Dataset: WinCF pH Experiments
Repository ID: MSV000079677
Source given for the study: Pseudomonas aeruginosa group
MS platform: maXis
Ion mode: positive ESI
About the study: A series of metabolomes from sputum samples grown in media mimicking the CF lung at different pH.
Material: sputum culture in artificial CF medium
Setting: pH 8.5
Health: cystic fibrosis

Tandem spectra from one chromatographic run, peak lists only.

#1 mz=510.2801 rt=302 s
mass = [510.2811, 311.1183, 384.6631, 354.7050, 504.2617, 152.1069, 160.1162, 149.0554, 413.7870, 133.0619]
abundance = [100, 14, 13, 13, 13, 13, 12, 12, 12, 12]

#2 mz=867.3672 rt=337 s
mass = [437.1946, 453.1669, 438.1935, 454.1626, 455.1620, 251.1634, 619.0583, 275.1584, 371.1735, 864.2562]
abundance = [100, 62, 23, 15, 14, 12, 11, 11, 10, 10]

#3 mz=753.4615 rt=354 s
mass = [437.1939, 438.1983, 439.2036, 453.1770, 279.1561, 100.0760, 454.1678, 353.9981, 326.0297, 265.1870]
abundance = [100, 40, 13, 13, 13, 12, 12, 12, 12, 11]

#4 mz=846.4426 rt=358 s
mass = [415.2132, 437.1991, 119.0832, 281.1389, 416.2143, 438.1985, 423.1771, 422.3270, 133.0507, 462.3640]
abundance = [100, 59, 34, 28, 20, 20, 18, 16, 14, 13]

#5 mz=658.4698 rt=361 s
mass = [244.2641, 245.2655, 437.1966, 245.3023, 553.0757, 249.1294, 151.1451, 199.1816, 198.9236, 144.0789]
abundance = [100, 36, 34, 15, 15, 13, 13, 13, 13, 12]

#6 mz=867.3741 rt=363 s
mass = [453.1684, 454.1711, 437.1923, 453.2209, 440.7921, 403.0256, 437.2893, 361.2342, 439.2047, 595.2747]
abundance = [100, 39, 15, 12, 9, 7, 7, 7, 7, 7]

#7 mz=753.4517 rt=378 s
mass = [437.1927, 439.1967, 371.7787, 438.1981, 314.2699, 420.0659, 168.0654, 387.2874, 336.2004, 518.3481]
abundance = [100, 18, 17, 14, 13, 11, 11, 11, 11, 11]

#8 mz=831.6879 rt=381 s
mass = [184.0719, 831.6931, 185.0770, 690.6688, 462.3004, 388.0506, 568.1072, 184.0957, 477.3657, 186.1001]
abundance = [100, 20, 16, 10, 9, 8, 8, 8, 8, 8]

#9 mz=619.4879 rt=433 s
mass = [321.2400, 341.3021, 319.2207, 317.2106, 343.2205, 365.1363, 588.0319, 325.3410, 81.0682, 85.0262]
abundance = [100, 45, 37, 27, 21, 20, 19, 19, 18, 18]

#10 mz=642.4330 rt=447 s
mass = [364.2837, 301.1407, 639.4051, 363.2492, 365.2857, 361.1934, 546.3486, 363.2192, 365.2494, 640.4154]
abundance = [100, 70, 67, 52, 32, 22, 21, 17, 16, 14]

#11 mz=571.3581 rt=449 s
mass = [149.0210, 205.0831, 301.1409, 279.1578, 293.2105, 149.0505, 291.2337, 297.2463, 291.1835, 128.1099]
abundance = [100, 36, 34, 26, 16, 13, 12, 8, 6, 6]

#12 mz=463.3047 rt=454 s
mass = [463.3033, 294.3152, 337.1695, 461.3977, 312.3216, 347.2609, 97.0741, 242.0116, 334.3080, 186.0894]
abundance = [100, 15, 14, 8, 8, 7, 6, 6, 6, 6]

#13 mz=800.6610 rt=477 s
mass = [184.0729, 264.2683, 185.0755, 204.0858, 602.5841, 620.5953, 782.6526, 591.5940, 253.2661, 604.5940]
abundance = [100, 13, 11, 8, 8, 8, 6, 6, 5, 5]

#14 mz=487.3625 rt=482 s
mass = [487.3601, 269.0534, 140.0702, 95.0829, 93.0680, 323.3151, 293.1811, 129.0660, 335.2578, 482.3351]
abundance = [100, 13, 12, 11, 11, 10, 10, 10, 9, 9]

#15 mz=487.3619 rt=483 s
mass = [487.3598, 199.1425, 158.0630, 305.1581, 265.1095, 127.0370, 231.0678, 454.9182, 150.1035, 393.3004]
abundance = [100, 14, 14, 14, 11, 10, 10, 9, 9, 9]

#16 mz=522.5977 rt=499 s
mass = [522.5985, 264.2679, 184.0749, 270.3166, 198.0920, 259.1460, 264.1071, 155.0060, 140.0724, 181.0801]
abundance = [100, 49, 22, 18, 16, 16, 15, 13, 13, 13]

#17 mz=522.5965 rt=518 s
mass = [522.5961, 319.2670, 51.9277, 381.3465, 318.1278, 264.2665, 135.1152, 235.8114, 184.0718, 203.1762]
abundance = [100, 8, 6, 6, 5, 5, 5, 5, 5, 5]

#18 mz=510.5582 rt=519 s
mass = [510.5554, 508.5450, 492.5547, 347.3201, 254.2793, 452.3395, 463.3339, 451.3369, 227.0571, 109.0275]
abundance = [100, 49, 34, 14, 14, 13, 12, 11, 11, 10]

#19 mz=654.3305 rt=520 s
mass = [264.2679, 581.2443, 637.3044, 638.3068, 582.2434, 252.2631, 393.0918, 124.0844, 639.3154, 525.1786]
abundance = [100, 85, 77, 64, 42, 39, 28, 26, 22, 20]

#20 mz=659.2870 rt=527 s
mass = [659.2868, 582.2452, 265.2647, 639.3086, 583.2473, 502.4895, 184.0724, 264.2654, 520.5037, 638.3016]
abundance = [100, 15, 14, 11, 11, 10, 9, 8, 8, 8]

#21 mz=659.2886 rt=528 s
mass = [659.2863, 582.2422, 639.3184, 638.2997, 520.5102, 583.2516, 640.3208, 394.0956, 121.1033, 169.1213]
abundance = [100, 10, 9, 9, 6, 6, 6, 5, 5, 5]

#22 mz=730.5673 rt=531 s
mass = [184.0723, 591.5450, 549.4852, 726.5651, 592.5641, 89.0574, 339.2899, 667.4888, 225.2277, 264.2650]
abundance = [100, 13, 11, 11, 11, 8, 7, 7, 7, 7]

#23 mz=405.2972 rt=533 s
mass = [184.0714, 250.1750, 264.2635, 405.2952, 125.0016, 151.1132, 370.3542, 403.3184, 182.0798, 109.0960]
abundance = [100, 78, 76, 67, 51, 47, 46, 45, 44, 44]

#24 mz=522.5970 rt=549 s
mass = [522.5979, 270.3182, 271.3195, 85.0961, 464.5166, 184.0742, 520.8461, 132.1026, 189.1284, 265.1098]
abundance = [100, 4, 3, 3, 2, 2, 2, 2, 2, 2]

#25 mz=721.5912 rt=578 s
mass = [184.0724, 577.5175, 578.5209, 185.0774, 579.5288, 265.2516, 184.1115, 109.0969, 111.1132, 121.0989]
abundance = [100, 41, 22, 9, 8, 7, 6, 5, 5, 4]

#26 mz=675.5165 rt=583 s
mass = [675.5175, 377.2644, 673.6103, 110.1053, 672.6223, 155.0433, 292.2940, 101.0587, 466.5589, 144.0955]
abundance = [100, 14, 13, 12, 11, 11, 10, 9, 9, 9]

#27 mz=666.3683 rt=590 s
mass = [621.3095, 565.2458, 335.1748, 509.1849, 264.2688, 622.3160, 523.4689, 453.1291, 337.2739, 623.3253]
abundance = [100, 39, 31, 29, 28, 27, 26, 19, 17, 17]

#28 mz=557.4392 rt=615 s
mass = [557.4388, 132.0983, 554.5522, 102.0905, 270.2799, 124.0855, 509.5471, 135.1185, 219.1683, 123.0778]
abundance = [100, 36, 25, 21, 20, 19, 16, 16, 14, 13]

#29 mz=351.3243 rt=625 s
mass = [284.2949, 349.3127, 184.0745, 88.0719, 186.1841, 116.1025, 86.0981, 97.0610, 158.1602, 207.1398]
abundance = [100, 26, 19, 19, 17, 16, 15, 15, 14, 13]

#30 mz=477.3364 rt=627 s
mass = [475.3776, 93.0659, 107.0872, 85.0940, 105.0848, 403.3805, 131.0289, 417.9542, 179.1802, 461.3974]
abundance = [100, 72, 72, 67, 62, 62, 61, 61, 57, 57]

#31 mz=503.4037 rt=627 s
mass = [503.4070, 124.0832, 501.4321, 242.2837, 501.3810, 256.2703, 501.5211, 254.2886, 179.1403, 101.0715]
abundance = [100, 91, 89, 66, 65, 56, 56, 45, 44, 41]

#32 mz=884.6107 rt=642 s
mass = [884.6049, 305.9890, 227.1952, 184.0746, 627.5303, 403.3253, 105.0646, 880.5085, 283.9962, 283.0199]
abundance = [100, 37, 24, 19, 16, 15, 13, 13, 13, 13]

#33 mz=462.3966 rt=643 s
mass = [420.3454, 462.3968, 242.2808, 208.1315, 421.3417, 120.0796, 263.1971, 207.1175, 110.0702, 195.1820]
abundance = [100, 84, 47, 46, 45, 44, 36, 35, 33, 33]

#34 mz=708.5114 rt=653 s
mass = [184.0727, 551.3246, 664.4662, 663.4481, 608.3991, 607.3962, 705.8117, 495.2618, 86.0946, 264.2784]
abundance = [100, 76, 30, 28, 22, 20, 18, 15, 12, 12]

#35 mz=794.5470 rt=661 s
mass = [663.4534, 607.3895, 664.4581, 184.0691, 551.3269, 608.3998, 130.1568, 132.1000, 655.5728, 552.3333]
abundance = [100, 97, 50, 46, 39, 37, 32, 28, 20, 20]

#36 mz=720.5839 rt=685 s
mass = [184.0719, 577.5221, 720.5882, 185.0773, 282.2782, 538.5139, 717.6300, 718.8045, 125.0039, 264.2425]
abundance = [100, 22, 12, 11, 11, 11, 9, 9, 8, 8]

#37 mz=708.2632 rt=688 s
mass = [667.2388, 708.2635, 669.2357, 668.2427, 670.2401, 663.4539, 563.5016, 685.2519, 706.5859, 184.0710]
abundance = [100, 53, 33, 31, 23, 22, 11, 8, 7, 7]

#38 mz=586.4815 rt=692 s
mass = [586.4799, 334.1995, 538.5805, 584.6140, 541.4557, 115.0790, 185.1283, 308.2954, 378.2580, 340.8423]
abundance = [100, 17, 16, 14, 13, 12, 12, 12, 12, 11]

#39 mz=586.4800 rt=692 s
mass = [586.4818, 308.2955, 584.6078, 444.3428, 334.2103, 539.0253, 160.1165, 489.5343, 325.6712, 166.1180]
abundance = [100, 20, 17, 10, 8, 6, 6, 6, 6, 6]

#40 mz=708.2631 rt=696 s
mass = [667.2345, 708.2613, 669.2383, 668.2383, 563.5031, 607.3858, 663.4471, 419.2285, 184.0750, 706.5938]
abundance = [100, 56, 47, 34, 31, 27, 27, 24, 23, 23]

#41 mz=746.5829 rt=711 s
mass = [184.0717, 605.5533, 709.3810, 606.5555, 185.0729, 604.5276, 746.5903, 155.0138, 149.1308, 603.5419]
abundance = [100, 39, 36, 23, 17, 14, 12, 12, 11, 11]

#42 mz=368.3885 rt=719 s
mass = [368.3900, 88.0719, 324.3203, 324.3623, 157.1019, 345.7914, 272.2214, 102.0884, 213.1079, 86.0557]
abundance = [100, 29, 22, 17, 16, 16, 15, 14, 14, 14]

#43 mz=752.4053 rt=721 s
mass = [709.3802, 711.3810, 184.0744, 710.3846, 337.2731, 712.3820, 157.0922, 261.2171, 205.1079, 483.4833]
abundance = [100, 50, 31, 23, 17, 16, 15, 15, 15, 15]

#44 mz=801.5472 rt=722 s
mass = [801.5437, 184.0704, 799.4788, 379.2861, 461.2837, 305.1480, 86.0926, 171.1408, 175.1295, 742.5183]
abundance = [100, 93, 23, 16, 14, 13, 12, 12, 12, 12]

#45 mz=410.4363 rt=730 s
mass = [410.4385, 158.1534, 307.2739, 174.1290, 204.1755, 61.9240, 98.0914, 133.0987, 339.8592, 408.4044]
abundance = [100, 35, 17, 16, 16, 16, 16, 16, 16, 15]

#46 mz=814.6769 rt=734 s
mass = [184.0725, 264.2697, 616.6053, 265.2696, 634.6171, 635.6143, 252.2701, 604.6018, 282.2796, 796.6696]
abundance = [100, 88, 53, 40, 33, 23, 22, 21, 20, 19]

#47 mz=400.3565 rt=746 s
mass = [400.3577, 264.2716, 260.0617, 347.3091, 171.1696, 249.1576, 259.2738, 102.0624, 86.0927, 148.1105]
abundance = [100, 17, 16, 14, 13, 13, 13, 13, 13, 13]

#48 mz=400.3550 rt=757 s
mass = [400.3560, 124.0900, 297.2965, 135.0875, 217.1572, 146.0902, 370.3126, 142.0745, 97.0702, 171.1176]
abundance = [100, 23, 18, 16, 16, 15, 15, 14, 13, 13]

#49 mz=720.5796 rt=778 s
mass = [184.0726, 577.5181, 579.5393, 720.5891, 578.5257, 226.1087, 95.0828, 421.2813, 162.9967, 163.0703]
abundance = [100, 25, 13, 9, 9, 6, 6, 6, 6, 6]

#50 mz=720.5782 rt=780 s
mass = [184.0713, 577.5206, 579.5276, 605.5521, 309.2455, 144.8147, 180.0995, 185.9836, 718.5167, 86.0945]
abundance = [100, 48, 20, 13, 10, 10, 10, 10, 9, 9]

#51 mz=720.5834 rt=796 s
mass = [184.0717, 577.5179, 578.5171, 183.1214, 185.0763, 720.5903, 579.5269, 54.0827, 124.9988, 148.1567]
abundance = [100, 47, 42, 19, 18, 12, 10, 9, 9, 8]

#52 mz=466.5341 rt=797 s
mass = [466.5355, 184.0718, 264.2749, 182.9289, 252.1316, 263.1999, 124.9962, 186.0407, 391.0013, 98.9773]
abundance = [100, 61, 19, 17, 15, 13, 13, 13, 12, 12]
